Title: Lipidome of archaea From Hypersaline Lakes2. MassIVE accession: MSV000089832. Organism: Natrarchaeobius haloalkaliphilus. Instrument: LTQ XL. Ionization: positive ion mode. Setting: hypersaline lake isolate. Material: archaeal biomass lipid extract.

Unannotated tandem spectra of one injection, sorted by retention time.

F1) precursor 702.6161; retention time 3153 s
M/Z: 221.231 251.878 273.819 399.068 568.835 569.598 650.273 672.189 693.951 694.690
RelativeIntensity: 16 16 19 18 69 52 20 19 100 50

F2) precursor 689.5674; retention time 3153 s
M/Z: 221.207 251.810 341.999 357.315 363.755 568.963 569.660 637.676 672.701 681.151
RelativeIntensity: 15 14 21 15 14 57 24 13 13 100

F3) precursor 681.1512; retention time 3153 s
M/Z: 177.077 273.835 282.293 319.890 341.717 363.842 515.887 569.064 636.999 658.906
RelativeIntensity: 25 28 20 31 22 45 20 100 20 27

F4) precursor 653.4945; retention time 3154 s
M/Z: 221.247 251.792 327.924 349.951 547.111 623.243 635.494 636.317 644.988 645.725
RelativeIntensity: 12 12 15 16 57 12 15 14 100 28

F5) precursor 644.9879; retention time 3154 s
M/Z: 221.212 327.687 329.288 349.889 371.718 393.873 546.989 601.020 623.330 634.163
RelativeIntensity: 31 74 44 31 34 48 100 51 51 64

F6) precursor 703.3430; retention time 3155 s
M/Z: 221.230 251.821 273.833 383.317 568.997 569.689 650.701 672.251 694.219 695.241
RelativeIntensity: 7 7 6 7 21 15 6 9 100 11

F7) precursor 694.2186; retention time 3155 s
M/Z: 177.178 221.191 229.736 265.240 355.183 376.888 383.281 569.188 650.076 672.297
RelativeIntensity: 15 24 22 15 16 18 19 100 16 38

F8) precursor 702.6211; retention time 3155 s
M/Z: 221.256 229.880 339.394 383.371 398.917 569.113 570.107 649.976 672.307 694.200
RelativeIntensity: 11 12 13 14 13 64 14 11 17 100

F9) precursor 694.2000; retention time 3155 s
M/Z: 177.180 273.926 354.905 376.920 398.863 552.797 568.881 569.553 649.896 672.090
RelativeIntensity: 25 16 13 18 14 12 100 33 32 21

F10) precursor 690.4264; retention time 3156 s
M/Z: 177.104 221.267 251.824 273.820 342.029 568.897 569.605 636.999 681.236 682.252
RelativeIntensity: 5 6 7 5 7 17 13 6 100 10

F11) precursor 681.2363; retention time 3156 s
M/Z: 273.728 319.896 341.849 357.355 363.855 385.862 568.962 569.627 637.227 659.169
RelativeIntensity: 35 29 39 35 51 42 100 31 43 37

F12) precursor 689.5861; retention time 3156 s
M/Z: 221.190 251.771 273.786 341.995 363.834 569.182 637.174 659.344 680.994 681.720
RelativeIntensity: 17 26 19 26 24 99 22 22 100 43

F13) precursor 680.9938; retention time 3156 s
M/Z: 177.147 251.758 265.173 313.380 341.787 357.368 386.196 568.976 615.198 659.238
RelativeIntensity: 34 13 14 20 19 32 16 100 25 23

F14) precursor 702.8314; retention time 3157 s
M/Z: 177.080 221.206 251.797 377.027 569.184 650.218 671.995 685.613 694.185 695.178
RelativeIntensity: 8 9 10 9 52 13 9 8 100 10

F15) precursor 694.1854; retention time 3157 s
M/Z: 221.145 251.817 282.230 295.739 354.801 443.489 524.749 569.114 649.919 672.209
RelativeIntensity: 19 23 25 22 20 25 18 100 17 21

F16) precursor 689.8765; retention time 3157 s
M/Z: 273.815 342.049 363.936 386.033 407.910 569.108 637.217 659.223 681.058 681.698
RelativeIntensity: 14 18 16 15 13 63 21 13 100 38

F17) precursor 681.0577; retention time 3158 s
M/Z: 177.163 251.813 273.820 295.900 341.799 363.828 364.676 385.755 568.810 569.454
RelativeIntensity: 20 27 19 22 20 25 22 33 100 35

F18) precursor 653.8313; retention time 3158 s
M/Z: 251.849 327.912 350.053 371.748 547.201 634.165 635.251 636.316 644.967 645.669
RelativeIntensity: 10 12 9 9 41 12 22 12 100 57

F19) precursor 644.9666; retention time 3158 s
M/Z: 221.200 251.799 273.831 285.299 327.898 329.209 371.742 547.088 601.131 623.067
RelativeIntensity: 32 30 14 16 27 19 30 100 18 16

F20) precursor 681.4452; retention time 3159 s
M/Z: 221.274 229.802 295.755 547.136 568.873 569.650 663.479 664.559 671.973 672.771
RelativeIntensity: 17 21 19 44 33 25 100 50 71 53

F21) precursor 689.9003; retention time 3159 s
M/Z: 221.149 341.790 363.952 385.972 568.910 569.663 637.240 659.287 672.129 681.269
RelativeIntensity: 9 10 12 11 32 17 14 11 8 100

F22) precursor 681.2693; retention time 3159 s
M/Z: 229.738 251.821 265.235 273.716 341.785 357.252 363.809 569.115 637.134 659.265
RelativeIntensity: 16 15 18 15 22 16 16 100 22 21

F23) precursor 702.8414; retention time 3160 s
M/Z: 221.210 355.251 376.901 568.901 569.610 649.924 650.746 672.731 685.671 694.198
RelativeIntensity: 12 8 10 29 25 10 14 9 9 100

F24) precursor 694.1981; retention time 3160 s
M/Z: 229.786 251.797 265.219 273.848 376.941 547.618 568.995 574.940 650.171 671.948
RelativeIntensity: 11 20 13 20 11 9 100 11 16 16

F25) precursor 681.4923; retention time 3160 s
M/Z: 229.824 295.854 341.789 363.927 547.013 569.090 663.533 664.555 672.187 673.223
RelativeIntensity: 14 14 14 14 40 49 46 41 100 16

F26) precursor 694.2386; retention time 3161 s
M/Z: 229.766 339.317 376.820 383.083 420.955 569.085 570.025 650.286 671.944 672.703
RelativeIntensity: 17 18 15 14 11 100 14 26 19 11

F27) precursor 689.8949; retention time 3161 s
M/Z: 221.124 265.281 313.297 357.331 363.754 385.969 569.081 659.243 681.187 682.103
RelativeIntensity: 8 8 9 10 9 10 48 14 100 9

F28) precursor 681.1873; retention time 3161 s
M/Z: 229.760 251.923 313.369 341.882 357.222 363.958 560.640 569.038 637.059 659.018
RelativeIntensity: 26 23 23 38 26 31 22 100 25 49

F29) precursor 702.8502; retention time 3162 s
M/Z: 221.177 251.735 273.938 295.857 569.129 650.222 672.318 693.447 694.052 694.721
RelativeIntensity: 16 16 14 15 84 21 19 21 100 65

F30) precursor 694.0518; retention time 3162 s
M/Z: 207.758 221.194 273.718 354.830 376.949 383.356 399.039 569.094 649.928 672.206
RelativeIntensity: 17 18 16 13 14 16 18 100 14 29

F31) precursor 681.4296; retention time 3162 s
M/Z: 221.201 364.051 546.910 547.585 569.124 663.007 663.635 664.594 672.230 673.181
RelativeIntensity: 19 19 24 34 55 20 77 51 100 24

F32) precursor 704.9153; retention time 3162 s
M/Z: 177.181 221.224 398.842 569.153 650.340 672.321 685.245 694.267 695.094 695.768
RelativeIntensity: 3 3 3 12 3 4 3 100 14 7

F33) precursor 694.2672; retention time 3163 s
M/Z: 177.231 221.250 309.371 354.903 568.883 569.601 649.986 650.677 671.932 672.627
RelativeIntensity: 28 43 25 37 100 75 28 22 43 23

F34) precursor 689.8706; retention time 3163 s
M/Z: 221.147 229.754 251.831 357.280 363.950 385.969 407.810 569.171 637.158 681.219
RelativeIntensity: 11 9 8 9 10 8 8 40 10 100

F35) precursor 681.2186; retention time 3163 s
M/Z: 229.752 251.731 317.782 357.372 363.788 560.409 561.559 569.032 636.956 659.102
RelativeIntensity: 26 26 21 26 51 21 22 100 28 60

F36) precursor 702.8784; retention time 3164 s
M/Z: 221.252 273.808 398.887 569.157 570.133 650.198 672.224 693.255 694.229 695.225
RelativeIntensity: 10 12 13 55 11 15 13 10 100 12

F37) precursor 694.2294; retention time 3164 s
M/Z: 177.184 208.006 221.116 273.870 318.051 546.888 560.569 569.096 650.080 672.120
RelativeIntensity: 13 12 17 14 13 12 18 100 27 34

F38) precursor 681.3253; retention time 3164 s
M/Z: 221.252 251.808 273.948 341.928 547.113 568.867 637.350 663.424 664.527 672.323
RelativeIntensity: 23 23 24 33 43 43 27 100 66 93

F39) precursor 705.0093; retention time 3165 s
M/Z: 273.906 295.772 569.099 570.078 650.180 672.117 685.958 694.279 695.195 696.375
RelativeIntensity: 3 3 10 3 3 3 3 100 23 3

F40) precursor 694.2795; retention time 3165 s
M/Z: 221.190 229.782 354.861 376.920 383.353 560.561 569.084 570.081 650.173 672.208
RelativeIntensity: 17 22 17 24 15 15 100 20 20 27

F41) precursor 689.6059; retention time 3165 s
M/Z: 221.194 273.857 341.997 357.276 364.023 385.957 568.854 569.599 659.814 681.199
RelativeIntensity: 13 11 17 14 22 14 36 34 13 100

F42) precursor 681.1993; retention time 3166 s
M/Z: 177.205 221.237 273.885 313.250 341.900 357.382 386.041 407.818 569.033 637.221
RelativeIntensity: 19 19 14 20 38 15 20 23 100 47

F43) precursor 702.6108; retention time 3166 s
M/Z: 177.136 221.118 229.824 265.225 273.848 377.084 398.690 569.171 693.852 694.699
RelativeIntensity: 20 20 23 17 28 22 15 93 100 57

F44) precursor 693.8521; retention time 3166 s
M/Z: 221.239 251.783 354.756 376.851 383.339 560.468 568.991 603.297 650.466 672.025
RelativeIntensity: 51 49 25 25 20 27 100 20 20 20

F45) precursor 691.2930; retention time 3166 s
M/Z: 177.122 221.153 341.972 364.020 568.939 569.626 637.275 659.250 681.057 681.726
RelativeIntensity: 6 6 6 6 19 11 8 8 100 75

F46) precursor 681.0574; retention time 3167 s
M/Z: 177.154 229.848 251.897 273.845 309.244 320.018 341.764 363.793 568.887 569.682
RelativeIntensity: 22 30 23 26 24 23 37 43 100 28

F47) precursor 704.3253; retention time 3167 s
M/Z: 221.186 355.010 568.929 569.671 650.020 671.978 672.794 685.799 693.956 694.835
RelativeIntensity: 6 5 16 19 5 5 5 6 100 83

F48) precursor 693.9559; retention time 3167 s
M/Z: 177.218 221.087 243.302 296.047 339.422 377.002 568.902 569.541 650.152 672.180
RelativeIntensity: 31 35 22 30 18 32 100 44 62 42

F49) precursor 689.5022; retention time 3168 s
M/Z: 251.798 273.856 342.080 363.986 385.750 568.915 569.642 659.177 681.089 681.735
RelativeIntensity: 22 28 26 33 21 52 47 20 100 39

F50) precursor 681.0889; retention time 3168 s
M/Z: 221.201 229.856 273.843 295.698 319.906 341.685 363.854 385.914 568.932 636.962
RelativeIntensity: 26 23 27 31 31 31 53 54 100 27

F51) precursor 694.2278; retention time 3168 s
M/Z: 229.760 265.222 273.780 295.842 354.993 376.739 568.942 569.734 640.858 649.930
RelativeIntensity: 26 14 30 16 19 25 100 43 18 23

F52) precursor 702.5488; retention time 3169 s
M/Z: 251.770 273.856 376.962 399.020 569.198 650.216 672.207 693.196 694.067 694.748
RelativeIntensity: 23 19 22 20 100 31 30 23 99 41

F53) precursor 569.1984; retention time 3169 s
M/Z: 133.037 177.225 251.203 251.960 273.873 295.790 516.027 525.113 547.076 560.630
RelativeIntensity: 34 36 30 67 46 27 26 56 25 100

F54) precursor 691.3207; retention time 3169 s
M/Z: 221.123 341.799 363.929 385.988 569.114 570.165 637.252 659.298 681.294 682.252
RelativeIntensity: 3 3 4 4 15 4 4 4 100 13

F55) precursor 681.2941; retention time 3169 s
M/Z: 221.243 229.838 341.869 357.315 363.722 385.792 560.409 568.909 569.675 637.186
RelativeIntensity: 27 33 35 30 47 26 24 100 46 50

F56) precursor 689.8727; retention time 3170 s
M/Z: 251.740 265.296 273.855 341.946 364.081 569.191 637.300 659.237 681.078 681.719
RelativeIntensity: 16 11 11 17 14 57 16 13 100 49

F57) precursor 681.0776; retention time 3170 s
M/Z: 177.173 221.146 229.760 251.779 265.141 341.843 363.756 385.962 568.970 659.176
RelativeIntensity: 15 15 26 18 16 38 22 20 100 32

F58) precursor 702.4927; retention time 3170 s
M/Z: 221.155 229.788 339.275 376.953 568.979 569.603 650.319 672.367 694.061 694.732
RelativeIntensity: 23 25 22 27 76 56 25 25 100 41

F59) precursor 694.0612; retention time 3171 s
M/Z: 208.104 221.105 282.269 309.334 354.717 376.903 516.099 553.109 569.135 650.282
RelativeIntensity: 11 17 15 14 17 20 13 11 100 16

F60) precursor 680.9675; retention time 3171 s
M/Z: 221.224 251.845 295.772 341.761 547.078 569.068 663.511 664.665 672.182 673.182
RelativeIntensity: 17 17 17 17 41 41 100 22 74 17

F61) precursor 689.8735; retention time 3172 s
M/Z: 221.220 229.781 273.718 295.737 341.971 363.974 569.121 637.743 659.203 681.207
RelativeIntensity: 10 9 13 10 11 10 44 8 14 100

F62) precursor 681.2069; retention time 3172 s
M/Z: 251.831 313.354 319.823 341.786 357.373 363.812 385.829 568.909 569.737 659.362
RelativeIntensity: 44 26 52 31 29 46 34 100 52 34

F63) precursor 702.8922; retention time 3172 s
M/Z: 221.141 273.713 383.278 398.972 569.138 570.057 650.017 672.251 693.934 694.655
RelativeIntensity: 14 11 11 16 58 11 10 10 100 43

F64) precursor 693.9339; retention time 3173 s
M/Z: 177.209 228.958 273.760 295.730 317.768 354.959 376.926 569.162 650.270 672.235
RelativeIntensity: 11 12 13 14 11 19 15 100 18 13

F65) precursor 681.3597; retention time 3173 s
M/Z: 265.319 273.841 341.803 363.957 547.075 569.117 663.457 664.503 672.211 673.243
RelativeIntensity: 15 22 20 15 38 46 93 57 100 23

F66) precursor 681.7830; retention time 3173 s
M/Z: 230.038 251.882 342.204 357.184 364.147 386.036 569.280 570.142 637.374 659.508
RelativeIntensity: 33 24 44 19 37 31 100 29 23 22

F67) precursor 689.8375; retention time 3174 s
M/Z: 177.154 221.275 251.879 273.917 341.995 385.938 568.922 569.617 659.194 681.186
RelativeIntensity: 9 11 11 11 11 14 31 20 12 100

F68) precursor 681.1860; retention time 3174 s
M/Z: 221.191 251.910 273.872 295.693 317.703 342.060 363.893 569.124 637.232 659.142
RelativeIntensity: 23 31 26 18 15 51 21 100 31 24

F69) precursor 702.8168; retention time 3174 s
M/Z: 177.149 221.188 229.751 251.818 273.700 295.688 569.120 672.191 693.319 694.275
RelativeIntensity: 11 15 13 13 10 10 61 15 14 100

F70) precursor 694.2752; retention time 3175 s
M/Z: 221.251 295.704 354.866 376.917 383.074 398.856 507.560 550.606 569.060 650.343
RelativeIntensity: 27 28 24 24 21 28 18 16 100 24

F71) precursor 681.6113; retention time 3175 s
M/Z: 221.144 251.733 341.942 364.019 547.087 569.131 663.495 664.501 672.173 673.258
RelativeIntensity: 14 12 14 13 25 44 74 58 100 25

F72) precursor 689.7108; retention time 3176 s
M/Z: 221.227 273.792 341.995 357.288 385.799 568.887 569.654 637.226 659.265 681.192
RelativeIntensity: 11 12 12 12 11 38 24 13 15 100

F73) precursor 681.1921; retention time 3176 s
M/Z: 177.220 341.927 357.348 363.867 385.790 524.798 568.932 569.664 637.103 659.175
RelativeIntensity: 56 51 42 40 49 35 100 49 52 41

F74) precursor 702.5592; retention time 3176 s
M/Z: 177.125 251.852 265.198 273.823 295.791 568.929 569.629 650.792 672.251 694.164
RelativeIntensity: 15 21 14 16 15 50 41 14 19 100

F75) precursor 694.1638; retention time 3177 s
M/Z: 221.273 251.740 265.233 377.010 398.239 398.975 525.008 568.889 569.690 672.006
RelativeIntensity: 28 45 29 26 25 25 26 100 39 25

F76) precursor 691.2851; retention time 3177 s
M/Z: 221.194 251.810 273.782 342.018 363.966 569.158 659.205 681.030 681.710 682.711
RelativeIntensity: 6 6 6 8 7 26 7 100 84 6

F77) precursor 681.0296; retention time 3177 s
M/Z: 221.245 229.888 251.750 273.997 341.881 363.821 568.909 569.670 637.190 658.942
RelativeIntensity: 32 30 37 28 32 29 100 50 48 44

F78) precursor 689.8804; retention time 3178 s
M/Z: 221.248 342.038 357.367 363.786 568.848 569.486 637.224 659.202 681.041 681.723
RelativeIntensity: 14 20 14 16 31 22 16 16 100 41

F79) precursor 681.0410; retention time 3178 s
M/Z: 221.203 251.869 265.167 313.197 341.866 363.744 385.700 430.101 569.003 583.796
RelativeIntensity: 35 37 24 22 39 29 30 16 100 16

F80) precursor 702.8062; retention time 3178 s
M/Z: 177.157 221.244 229.760 251.800 376.952 568.919 569.720 672.765 693.778 694.664
RelativeIntensity: 11 15 12 16 11 46 30 11 100 52

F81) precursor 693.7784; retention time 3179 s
M/Z: 309.264 353.382 354.787 376.662 398.879 560.406 568.877 569.578 640.646 650.150
RelativeIntensity: 28 31 25 21 24 24 100 75 27 29

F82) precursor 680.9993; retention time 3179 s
M/Z: 177.159 221.224 251.748 273.832 295.794 547.150 569.087 663.459 664.504 672.263
RelativeIntensity: 15 20 18 16 19 52 42 100 35 82

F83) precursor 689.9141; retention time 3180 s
M/Z: 221.223 251.880 341.944 357.314 363.786 386.077 569.153 659.296 681.052 681.726
RelativeIntensity: 11 16 13 15 11 11 65 18 100 36

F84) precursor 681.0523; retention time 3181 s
M/Z: 221.201 251.794 264.962 313.188 341.878 385.902 407.828 568.982 637.425 659.149
RelativeIntensity: 25 33 19 24 24 18 17 100 26 21

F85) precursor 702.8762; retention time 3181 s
M/Z: 221.129 251.823 377.003 569.120 570.029 649.980 650.729 693.423 694.268 695.279
RelativeIntensity: 14 14 11 68 11 11 11 31 100 14

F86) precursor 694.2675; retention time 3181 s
M/Z: 177.199 221.131 251.810 265.074 376.910 397.203 420.861 537.978 569.063 650.117
RelativeIntensity: 16 14 30 12 16 10 12 10 100 12

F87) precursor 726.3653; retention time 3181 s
M/Z: 273.815 341.285 356.144 377.961 385.298 591.161 673.050 708.815 717.006 717.755
RelativeIntensity: 17 16 15 21 14 62 13 23 100 59

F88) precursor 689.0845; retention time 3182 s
M/Z: 221.176 273.870 341.989 363.732 407.991 568.887 569.580 637.669 659.133 681.155
RelativeIntensity: 27 28 32 28 27 79 66 26 41 100

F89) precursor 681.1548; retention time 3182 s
M/Z: 221.202 243.259 287.710 295.872 341.833 353.282 546.818 551.596 569.005 637.126
RelativeIntensity: 27 23 25 26 46 24 32 25 100 22

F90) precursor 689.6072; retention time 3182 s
M/Z: 251.835 273.815 342.006 364.038 568.941 569.605 637.215 659.313 680.997 681.725
RelativeIntensity: 20 21 20 19 50 30 22 19 100 39

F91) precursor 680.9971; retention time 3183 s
M/Z: 221.195 243.184 265.131 319.828 352.925 363.718 385.993 568.878 569.621 659.023
RelativeIntensity: 26 24 20 17 26 16 30 100 25 16

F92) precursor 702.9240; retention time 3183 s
M/Z: 177.182 273.745 376.956 398.949 569.175 650.134 672.339 685.480 693.363 694.301
RelativeIntensity: 11 13 8 10 51 16 10 8 19 100

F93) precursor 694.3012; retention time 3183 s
M/Z: 199.158 273.892 282.349 317.840 354.889 419.946 569.102 570.017 649.818 672.077
RelativeIntensity: 11 19 15 16 15 10 100 11 15 27

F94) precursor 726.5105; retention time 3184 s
M/Z: 221.169 251.786 273.758 377.935 385.290 591.236 695.796 708.763 717.065 717.698
RelativeIntensity: 15 17 15 18 13 52 13 16 100 66

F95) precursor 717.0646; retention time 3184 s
M/Z: 221.227 251.808 309.224 317.711 356.032 377.192 385.242 591.107 673.081 695.102
RelativeIntensity: 38 28 33 33 78 30 25 100 43 54

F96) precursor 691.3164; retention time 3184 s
M/Z: 221.106 273.798 341.900 363.987 569.162 570.237 637.303 659.199 681.055 681.754
RelativeIntensity: 6 6 5 7 22 6 7 6 100 76

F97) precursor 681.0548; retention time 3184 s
M/Z: 221.210 341.790 357.277 363.990 385.726 407.675 524.809 569.091 637.230 659.070
RelativeIntensity: 19 27 19 17 18 16 16 100 23 25

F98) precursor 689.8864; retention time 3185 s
M/Z: 221.270 251.873 273.852 363.734 568.899 569.628 637.423 659.240 681.301 682.211
RelativeIntensity: 12 13 11 15 32 21 16 12 100 11

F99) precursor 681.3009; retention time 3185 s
M/Z: 221.240 265.329 309.197 341.889 357.221 363.800 386.131 569.076 636.980 659.101
RelativeIntensity: 15 16 17 16 32 23 14 100 22 28

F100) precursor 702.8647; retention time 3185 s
M/Z: 273.805 295.836 569.177 570.094 649.963 650.791 672.316 693.061 694.039 694.782
RelativeIntensity: 18 20 88 16 17 16 17 24 100 51

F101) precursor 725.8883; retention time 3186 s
M/Z: 221.203 265.286 273.777 295.799 356.097 377.960 590.932 591.588 673.184 717.193
RelativeIntensity: 22 14 18 18 17 22 47 43 14 100

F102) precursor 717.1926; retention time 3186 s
M/Z: 273.938 333.759 341.211 377.806 399.807 590.908 591.831 673.243 694.214 696.472
RelativeIntensity: 31 32 35 29 40 76 23 100 23 28

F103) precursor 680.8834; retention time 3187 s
M/Z: 221.234 273.902 547.009 547.625 628.299 662.853 663.560 664.668 671.956 672.735
RelativeIntensity: 9 11 23 11 8 8 100 25 37 22

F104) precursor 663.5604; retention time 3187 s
M/Z: 551.406 552.363 607.458 608.488
RelativeIntensity: 17 4 100 13

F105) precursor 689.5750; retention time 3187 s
M/Z: 221.249 251.784 313.388 357.300 363.909 385.951 569.130 637.024 659.227 681.250
RelativeIntensity: 16 16 12 14 24 17 63 13 19 100

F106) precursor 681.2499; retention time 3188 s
M/Z: 221.223 273.721 309.320 341.780 357.308 363.888 568.905 569.635 637.141 659.177
RelativeIntensity: 38 48 45 71 61 48 100 42 75 83

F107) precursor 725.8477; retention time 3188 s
M/Z: 221.226 229.836 251.843 377.849 385.291 399.864 591.198 673.331 716.896 717.787
RelativeIntensity: 20 18 25 24 23 18 88 18 100 33

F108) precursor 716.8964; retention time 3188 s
M/Z: 219.254 355.803 377.770 443.389 465.663 553.874 591.018 673.251 678.615 694.899
RelativeIntensity: 31 65 41 30 27 29 100 50 29 51

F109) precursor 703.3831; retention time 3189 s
M/Z: 221.161 251.723 273.873 295.694 569.156 570.113 650.364 685.720 693.811 694.752
RelativeIntensity: 8 9 10 8 42 12 10 9 100 54

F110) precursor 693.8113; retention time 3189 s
M/Z: 229.865 251.954 283.213 354.737 376.976 398.829 568.936 569.700 650.258 672.134
RelativeIntensity: 22 15 13 14 15 14 100 23 34 25

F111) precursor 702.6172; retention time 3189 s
M/Z: 221.235 273.891 354.953 376.987 398.935 568.914 569.567 649.964 693.204 694.254
RelativeIntensity: 16 16 14 13 13 43 27 13 15 100

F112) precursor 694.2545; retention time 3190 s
M/Z: 243.195 251.795 265.207 295.832 353.193 383.370 568.964 569.737 650.070 671.582
RelativeIntensity: 24 51 31 39 25 29 100 27 34 24

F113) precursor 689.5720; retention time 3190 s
M/Z: 221.200 251.738 357.326 363.758 385.916 569.117 637.262 659.227 680.122 681.237
RelativeIntensity: 14 13 14 16 16 62 21 24 14 100

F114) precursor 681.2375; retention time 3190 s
M/Z: 221.231 273.831 319.866 341.892 353.296 568.998 569.613 615.108 636.951 659.016
RelativeIntensity: 56 36 27 56 28 100 34 27 43 31

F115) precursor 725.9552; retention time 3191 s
M/Z: 221.254 229.764 251.804 273.796 355.930 378.000 385.272 399.957 591.223 717.211
RelativeIntensity: 17 13 15 14 18 16 13 17 56 100

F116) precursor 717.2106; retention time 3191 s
M/Z: 177.196 207.786 295.802 309.301 399.788 443.847 590.944 641.783 673.249 695.309
RelativeIntensity: 33 32 32 28 63 51 100 37 57 59

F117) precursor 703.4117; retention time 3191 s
M/Z: 177.211 221.216 251.932 339.345 568.886 569.724 672.270 693.198 694.232 695.119
RelativeIntensity: 8 9 7 8 30 17 9 16 100 16

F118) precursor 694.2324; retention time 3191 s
M/Z: 177.210 229.771 265.291 273.987 464.004 560.677 568.922 569.548 650.043 672.536
RelativeIntensity: 24 13 11 18 10 19 100 17 26 15
